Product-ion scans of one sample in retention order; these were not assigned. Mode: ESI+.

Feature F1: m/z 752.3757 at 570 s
173.133 (8), 217.078 (7), 238.038 (8), 263.060 (8), 344.258 (8), 345.141 (8), 349.209 (8), 381.313 (9), 451.757 (10), 495.528 (8), 662.852 (8), 664.441 (10), 709.378 (100), 710.381 (39), 711.375 (45), 712.376 (13), 712.386 (11), 712.499 (8), 749.424 (16), 749.508 (12), 750.407 (8), 750.500 (10)

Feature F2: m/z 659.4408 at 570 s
121.097 (57), 165.129 (51), 226.953 (97), 233.072 (50), 252.885 (65), 277.206 (51), 285.149 (51), 325.209 (53), 349.128 (58), 356.908 (51), 364.120 (53), 388.847 (81), 426.273 (70), 524.348 (65), 524.815 (100), 527.754 (58), 535.288 (55), 585.321 (59), 597.679 (59), 610.456 (67), 656.492 (51), 657.415 (84)

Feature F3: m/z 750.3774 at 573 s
182.192 (6), 205.157 (7), 207.066 (6), 217.085 (7), 226.953 (8), 313.110 (6), 320.863 (6), 368.199 (6), 533.292 (6), 549.257 (7), 549.304 (6), 569.113 (6), 619.776 (6), 683.316 (7), 694.605 (6), 709.381 (100), 710.382 (38), 711.382 (53), 712.375 (18), 747.463 (15), 747.502 (11), 748.487 (7)

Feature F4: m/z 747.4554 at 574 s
137.140 (11), 140.154 (9), 175.100 (10), 190.170 (9), 200.858 (9), 226.955 (18), 293.157 (9), 295.167 (10), 369.208 (9), 389.185 (9), 525.306 (11), 530.290 (10), 559.087 (9), 621.472 (9), 654.288 (10), 663.309 (10), 681.439 (10), 709.379 (100), 710.170 (12), 710.383 (53), 711.371 (25), 745.501 (20)

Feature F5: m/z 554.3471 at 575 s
171.115 (53), 205.114 (56), 211.155 (52), 243.169 (58), 272.190 (63), 276.945 (60), 301.185 (59), 334.208 (52), 365.127 (53), 415.904 (55), 417.233 (57), 422.972 (60), 430.928 (60), 439.753 (60), 513.423 (58), 527.978 (53), 535.302 (57), 542.144 (59), 543.877 (62), 551.346 (84), 551.891 (78), 552.388 (100)

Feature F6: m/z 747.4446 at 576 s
158.966 (10), 256.188 (13), 299.164 (11), 347.142 (10), 353.223 (10), 415.245 (9), 427.280 (9), 471.245 (12), 493.193 (9), 516.408 (10), 519.261 (10), 531.336 (11), 537.336 (10), 540.903 (9), 693.353 (13), 703.213 (10), 709.379 (100), 709.495 (10), 710.388 (53), 711.377 (24), 744.464 (13), 745.459 (12)

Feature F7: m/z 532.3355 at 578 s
158.964 (74), 161.124 (58), 206.136 (58), 210.130 (57), 220.113 (62), 237.180 (62), 257.998 (51), 281.191 (46), 351.229 (51), 353.134 (51), 390.848 (78), 392.352 (49), 395.239 (80), 411.257 (68), 451.781 (61), 470.809 (57), 488.747 (59), 489.813 (53), 495.263 (61), 507.443 (49), 521.360 (100), 525.284 (54)

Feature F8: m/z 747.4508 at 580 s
158.966 (7), 164.951 (9), 259.170 (8), 339.145 (8), 351.150 (9), 376.247 (8), 485.273 (8), 513.955 (8), 550.335 (8), 561.357 (7), 572.070 (8), 590.698 (8), 641.295 (8), 641.748 (8), 653.309 (8), 709.131 (7), 709.380 (100), 710.385 (40), 711.381 (24), 711.438 (8), 727.373 (9), 729.468 (7)

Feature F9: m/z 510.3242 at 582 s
121.025 (14), 135.076 (16), 185.059 (14), 204.978 (15), 207.120 (15), 226.958 (16), 227.113 (15), 247.008 (14), 276.148 (16), 278.043 (17), 308.898 (17), 337.699 (16), 373.710 (15), 374.886 (15), 397.231 (27), 427.289 (14), 488.968 (14), 499.342 (17), 499.852 (19), 507.371 (29), 508.579 (100), 508.663 (15)

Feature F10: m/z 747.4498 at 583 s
135.002 (15), 216.912 (8), 226.954 (20), 231.162 (8), 237.149 (9), 244.164 (9), 329.242 (8), 330.239 (9), 416.436 (10), 433.246 (11), 458.853 (9), 462.315 (10), 492.283 (9), 608.796 (8), 628.867 (9), 659.885 (9), 690.975 (8), 693.344 (14), 709.382 (100), 710.380 (38), 711.375 (25), 745.466 (11)

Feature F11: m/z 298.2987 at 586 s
118.085 (30), 135.124 (32), 176.935 (37), 184.891 (100), 185.888 (33), 227.110 (28), 241.156 (30), 256.265 (35), 260.176 (36), 262.728 (29), 279.192 (31), 296.300 (28)

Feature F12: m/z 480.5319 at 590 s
209.092 (93), 226.258 (73), 228.272 (65), 229.105 (80), 254.290 (100), 257.275 (70), 271.169 (73), 276.935 (97), 278.896 (80), 304.145 (75), 309.265 (73), 339.669 (73), 342.021 (77), 344.772 (97), 376.100 (77), 383.318 (73), 413.095 (70), 423.315 (85), 424.725 (75), 437.223 (92), 477.325 (88), 478.543 (65)

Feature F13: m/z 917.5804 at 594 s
119.106 (47), 175.039 (36), 226.946 (100), 263.131 (43), 333.099 (41), 353.209 (36), 376.201 (37), 388.867 (39), 453.940 (34), 476.288 (37), 479.207 (46), 486.344 (42), 535.325 (34), 748.512 (38), 762.160 (35), 767.537 (35), 789.997 (43), 807.983 (36), 817.913 (41), 868.201 (36), 913.667 (41), 914.670 (58)

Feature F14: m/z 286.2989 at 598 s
97.069 (24), 101.058 (18), 122.056 (19), 131.971 (16), 192.874 (18), 201.171 (17), 216.921 (18), 217.038 (19), 220.866 (15), 220.939 (36), 223.079 (15), 227.122 (17), 227.215 (17), 245.880 (20), 284.293 (100)

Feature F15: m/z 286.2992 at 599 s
168.981 (59), 171.894 (52), 217.886 (43), 219.195 (42), 243.154 (54), 263.884 (36), 284.291 (100), 284.331 (30)

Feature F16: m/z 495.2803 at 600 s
152.106 (13), 158.961 (22), 185.882 (12), 203.950 (13), 211.887 (16), 226.952 (100), 264.945 (12), 283.183 (13), 288.828 (14), 288.915 (21), 303.937 (12), 316.921 (14), 317.914 (15), 358.754 (13), 362.927 (21), 414.274 (23), 458.066 (13), 467.730 (14), 486.102 (16), 492.548 (25), 493.501 (14), 493.557 (13)

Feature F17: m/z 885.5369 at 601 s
123.114 (6), 146.980 (7), 158.966 (7), 226.956 (14), 256.073 (8), 288.922 (6), 301.147 (9), 310.895 (6), 393.231 (7), 410.474 (9), 412.096 (6), 413.265 (42), 414.277 (9), 419.079 (6), 494.564 (32), 495.299 (100), 495.568 (13), 496.303 (48), 497.304 (9), 633.340 (7), 788.241 (6), 818.225 (7)

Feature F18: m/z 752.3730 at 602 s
90.979 (11), 247.127 (9), 278.188 (10), 301.150 (12), 391.225 (10), 413.264 (19), 415.271 (16), 430.925 (10), 440.225 (10), 465.210 (9), 471.159 (9), 583.522 (10), 617.800 (10), 639.844 (10), 693.353 (14), 709.379 (100), 710.383 (85), 711.380 (65), 712.386 (29), 713.388 (16), 750.414 (13), 750.507 (11)

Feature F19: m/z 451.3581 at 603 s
189.016 (41), 208.095 (40), 223.162 (35), 244.074 (31), 253.076 (31), 270.979 (29), 277.108 (35), 291.207 (31), 314.845 (35), 331.126 (36), 336.836 (33), 344.008 (39), 373.211 (34), 390.285 (29), 402.837 (39), 411.051 (31), 413.268 (100), 414.273 (34), 415.283 (28), 434.473 (37), 449.303 (30), 449.730 (35)

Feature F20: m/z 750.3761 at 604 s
226.953 (13), 273.222 (8), 349.218 (7), 413.274 (10), 414.271 (9), 415.263 (8), 452.376 (9), 457.317 (8), 644.864 (10), 694.352 (10), 695.353 (7), 709.375 (100), 709.477 (9), 710.380 (29), 711.380 (33), 712.374 (17), 713.394 (12), 714.395 (9), 746.848 (12), 747.468 (23), 747.545 (7), 748.485 (8)

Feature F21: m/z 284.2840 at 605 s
93.982 (57), 95.090 (58), 111.077 (60), 138.138 (64), 142.993 (66), 159.203 (71), 169.849 (82), 172.890 (58), 175.040 (60), 184.212 (58), 189.238 (77), 205.140 (56), 207.143 (68), 210.211 (57), 220.784 (54), 220.868 (57), 243.881 (54), 247.212 (52), 258.993 (52), 266.289 (100), 280.108 (62), 282.270 (56)

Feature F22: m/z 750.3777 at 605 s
226.950 (16), 233.191 (8), 258.155 (8), 267.137 (8), 289.180 (8), 344.219 (8), 357.166 (8), 439.958 (9), 444.907 (9), 451.222 (8), 542.724 (9), 601.062 (8), 655.312 (8), 693.337 (10), 695.353 (8), 709.380 (100), 710.381 (44), 711.379 (55), 712.381 (20), 731.513 (8), 746.846 (11), 748.482 (9)

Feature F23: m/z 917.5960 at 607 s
189.093 (46), 214.098 (59), 226.954 (70), 287.200 (59), 333.110 (54), 359.223 (54), 362.940 (49), 421.254 (47), 446.877 (45), 458.838 (47), 480.314 (47), 495.569 (44), 522.278 (53), 580.373 (57), 633.382 (45), 650.862 (48), 666.887 (49), 677.981 (58), 850.221 (49), 871.800 (47), 914.652 (53), 917.604 (100)

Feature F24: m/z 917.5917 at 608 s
144.884 (40), 158.986 (38), 165.128 (43), 196.102 (40), 226.952 (100), 237.078 (38), 238.951 (41), 247.138 (66), 294.962 (43), 342.175 (38), 351.128 (48), 359.154 (39), 430.260 (38), 494.561 (45), 495.321 (44), 515.282 (40), 597.193 (38), 677.987 (42), 767.338 (41), 782.834 (42), 789.991 (48), 851.492 (40)

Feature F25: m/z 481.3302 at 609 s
151.074 (56), 166.080 (73), 198.145 (56), 199.847 (59), 203.084 (57), 208.020 (72), 228.232 (56), 257.309 (100), 296.122 (55), 301.140 (53), 331.176 (59), 343.222 (60), 389.436 (60), 394.365 (60), 411.499 (64), 419.299 (59), 435.240 (68), 441.278 (56), 441.307 (59), 445.767 (56), 456.742 (57), 479.244 (67)

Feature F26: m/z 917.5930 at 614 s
226.949 (100), 250.918 (31), 290.939 (31), 311.243 (32), 333.098 (46), 340.136 (31), 342.223 (32), 342.279 (30), 365.097 (30), 371.161 (30), 382.239 (33), 430.941 (32), 464.195 (35), 577.218 (34), 718.767 (34), 740.664 (34), 747.502 (31), 789.984 (61), 812.736 (42), 849.664 (30), 862.785 (35), 868.758 (36)

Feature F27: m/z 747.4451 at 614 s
200.951 (6), 226.952 (15), 229.130 (7), 276.948 (7), 314.175 (7), 320.863 (7), 332.928 (6), 353.220 (7), 387.228 (8), 420.854 (7), 430.918 (10), 466.531 (6), 472.932 (7), 508.595 (6), 521.395 (9), 643.393 (7), 693.349 (9), 704.448 (6), 709.379 (100), 710.385 (29), 711.388 (33), 745.390 (7)

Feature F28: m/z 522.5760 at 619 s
138.085 (25), 146.108 (38), 159.190 (25), 184.855 (28), 184.889 (65), 216.915 (25), 233.239 (30), 239.068 (28), 249.042 (27), 252.881 (60), 270.315 (23), 320.861 (100), 321.872 (32), 388.873 (23), 409.185 (31), 456.904 (30), 478.418 (27), 480.257 (36), 488.329 (24), 506.519 (24), 520.355 (23), 520.578 (41)

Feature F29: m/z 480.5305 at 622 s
172.110 (70), 228.265 (100), 241.008 (100), 256.298 (81), 257.061 (74), 271.176 (70), 287.186 (76), 363.884 (78), 365.287 (81), 389.361 (74), 401.272 (68), 412.230 (94), 413.203 (100), 413.286 (65), 456.287 (91), 466.560 (65), 477.269 (68), 477.344 (59), 477.769 (54), 478.531 (81), 479.010 (68)

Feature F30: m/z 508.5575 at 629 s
193.085 (45), 211.138 (56), 226.962 (84), 240.227 (45), 243.937 (59), 252.882 (51), 254.290 (51), 256.262 (76), 270.308 (48), 284.301 (100), 306.151 (52), 316.798 (54), 351.191 (45), 356.113 (57), 360.321 (78), 453.804 (48), 467.365 (46), 476.297 (56), 487.815 (78), 492.556 (55), 493.542 (53), 506.576 (71)

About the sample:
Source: Cyanobacteria
Instrument: maXis
Preparation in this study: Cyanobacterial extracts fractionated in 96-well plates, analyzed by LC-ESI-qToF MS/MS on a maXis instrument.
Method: LC-ESI-qToF MS/MS, maXis
Title: Cyanobacteria
